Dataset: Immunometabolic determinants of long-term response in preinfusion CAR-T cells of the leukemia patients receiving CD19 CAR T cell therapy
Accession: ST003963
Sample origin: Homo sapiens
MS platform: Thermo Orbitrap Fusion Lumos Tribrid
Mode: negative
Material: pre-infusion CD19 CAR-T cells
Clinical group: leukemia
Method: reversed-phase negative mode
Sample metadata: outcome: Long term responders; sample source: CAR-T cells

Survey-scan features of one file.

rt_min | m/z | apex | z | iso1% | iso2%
10.20 | 591.0097 | 5.3e4 | - | - | -
10.21 | 135.8950 | 2.4e5 | - | - | -
10.22 | 118.9243 | 3.6e5 | - | - | -
10.22 | 114.9343 | 2.7e5 | - | - | -
10.22 | 133.9239 | 2.1e5 | - | - | -
10.22 | 142.9293 | 1.9e5 | - | - | -
10.22 | 117.9193 | 1.1e5 | - | - | -
10.22 | 146.9221 | 1.0e5 | - | - | -
10.22 | 130.9292 | 9.1e4 | - | - | -
10.22 | 583.3814 | 8.1e4 | - | - | -
10.22 | 159.0076 | 6.0e4 | - | - | -
10.22 | 599.0151 | 5.0e4 | - | - | -
10.22 | 657.0214 | 5.0e4 | - | - | -
10.23 | 101.9339 | 4.0e5 | - | - | -
10.23 | 113.9265 | 1.7e5 | - | - | -
10.23 | 102.9322 | 1.3e5 | - | - | -
10.23 | 331.0210 | 5.5e4 | - | - | -
10.25 | 137.8921 | 6.8e4 | - | - | -
10.25 | 539.0350 | 6.2e4 | - | - | -
10.25 | 725.0435 | 5.5e4 | - | - | -
10.26 | 202.1023 | 3.9e5 | - | - | -
10.26 | 201.6817 | 3.8e5 | - | - | -
10.26 | 808.2859 | 1.2e5 | - | - | -
10.26 | 305.0235 | 1.0e5 | - | - | -
10.26 | 223.0201 | 9.0e4 | - | - | -
10.26 | 645.0208 | 8.0e4 | - | - | -
10.26 | 603.0097 | 7.8e4 | - | - | -
10.26 | 191.0140 | 7.7e4 | - | - | -
10.26 | 202.9917 | 7.3e4 | - | - | -
10.26 | 639.0294 | 7.2e4 | - | - | -
10.26 | 317.0236 | 7.2e4 | - | - | -
10.26 | 231.0058 | 7.1e4 | - | - | -
10.26 | 549.0385 | 7.0e4 | - | - | -
10.26 | 330.9826 | 6.6e4 | - | - | -
10.26 | 757.0496 | 6.5e4 | - | - | -
10.26 | 503.0351 | 6.1e4 | - | - | -
10.26 | 697.0474 | 6.1e4 | - | - | -
10.26 | 605.0053 | 6.1e4 | - | - | -
10.26 | 254.9876 | 5.7e4 | - | - | -
10.26 | 194.9070 | 5.6e4 | - | - | -
10.26 | 369.0362 | 5.4e4 | - | - | -
10.28 | 202.0456 | 3.0e5 | - | - | -
10.28 | 199.0213 | 6.8e4 | - | - | -
10.31 | 202.4758 | 2.4e5 | - | - | -
10.35 | 369.1940 | 6.3e4 | - | - | -
10.35 | 370.9786 | 5.4e4 | - | - | -
10.35 | 665.0421 | 5.1e4 | - | - | -
10.36 | 293.1797 | 1.2e5 | - | - | -
10.36 | 711.0260 | 5.0e4 | - | - | -
10.39 | 202.0425 | 1.6e5 | - | - | -
10.39 | 202.1123 | 1.5e5 | - | - | -
10.39 | 292.9857 | 5.3e4 | - | - | -
10.41 | 277.1447 | 5.3e4 | - | - | -
10.41 | 693.0374 | 5.0e4 | - | - | -
10.42 | 178.2924 | 8.8e4 | - | - | -
10.45 | 202.0308 | 7.2e4 | - | - | -
10.46 | 547.4049 | 2.3e5 | - | - | -
10.46 | 265.0105 | 6.7e4 | - | - | -
10.46 | 191.1079 | 6.1e4 | - | - | -
10.46 | 343.0202 | 5.8e4 | - | - | -
10.46 | 202.9917 | 5.5e4 | - | - | -
10.52 | 116.9323 | 5.4e4 | - | - | -
10.53 | 808.3128 | 2.1e5 | - | - | -
10.53 | 561.0377 | 1.2e5 | - | - | -
10.53 | 599.0154 | 7.8e4 | - | - | -
10.53 | 212.9109 | 6.5e4 | - | - | -
10.53 | 543.0286 | 5.8e4 | - | - | -
10.53 | 409.0308 | 5.4e4 | - | - | -
10.53 | 344.9809 | 5.0e4 | - | - | -
10.54 | 202.0456 | 2.3e5 | - | - | -
10.54 | 119.9472 | 6.2e4 | - | - | -
10.54 | 180.9903 | 5.1e4 | - | - | -
10.55 | 202.1058 | 2.2e5 | - | - | -
10.55 | 897.5995 | 7.9e4 | - | - | -
10.55 | 577.0325 | 7.7e4 | - | - | -
10.55 | 567.0085 | 7.5e4 | - | - | -
10.55 | 204.9882 | 6.4e4 | - | - | -
10.55 | 242.9876 | 6.1e4 | - | - | -
10.55 | 266.9887 | 6.0e4 | - | - | -
10.55 | 647.0518 | 6.0e4 | - | - | -
10.55 | 254.9876 | 5.8e4 | - | - | -
10.55 | 579.0285 | 1.5e5 | - | - | -
10.55 | 587.0151 | 1.3e5 | - | - | -
10.55 | 559.0221 | 1.0e5 | - | - | -
10.55 | 446.9902 | 1.0e5 | - | - | -
10.55 | 627.0304 | 7.4e4 | - | - | -
10.55 | 609.0185 | 6.7e4 | - | - | -
10.55 | 683.0334 | 6.5e4 | - | - | -
10.55 | 369.0365 | 5.9e4 | - | - | -
10.55 | 285.0172 | 5.6e4 | - | - | -
10.55 | 353.0243 | 5.4e4 | - | - | -
10.55 | 573.0386 | 5.0e4 | - | - | -
10.56 | 145.9239 | 3.8e5 | 1 | 12 | -
10.56 | 490.9962 | 2.0e5 | - | - | -
10.56 | 118.9271 | 1.6e5 | - | - | -
10.56 | 128.9288 | 1.1e5 | - | - | -
10.56 | 611.0351 | 9.7e4 | - | - | -
10.56 | 607.0230 | 9.0e4 | - | - | -
10.56 | 615.0467 | 8.8e4 | - | - | -
10.56 | 593.0070 | 7.7e4 | - | - | -
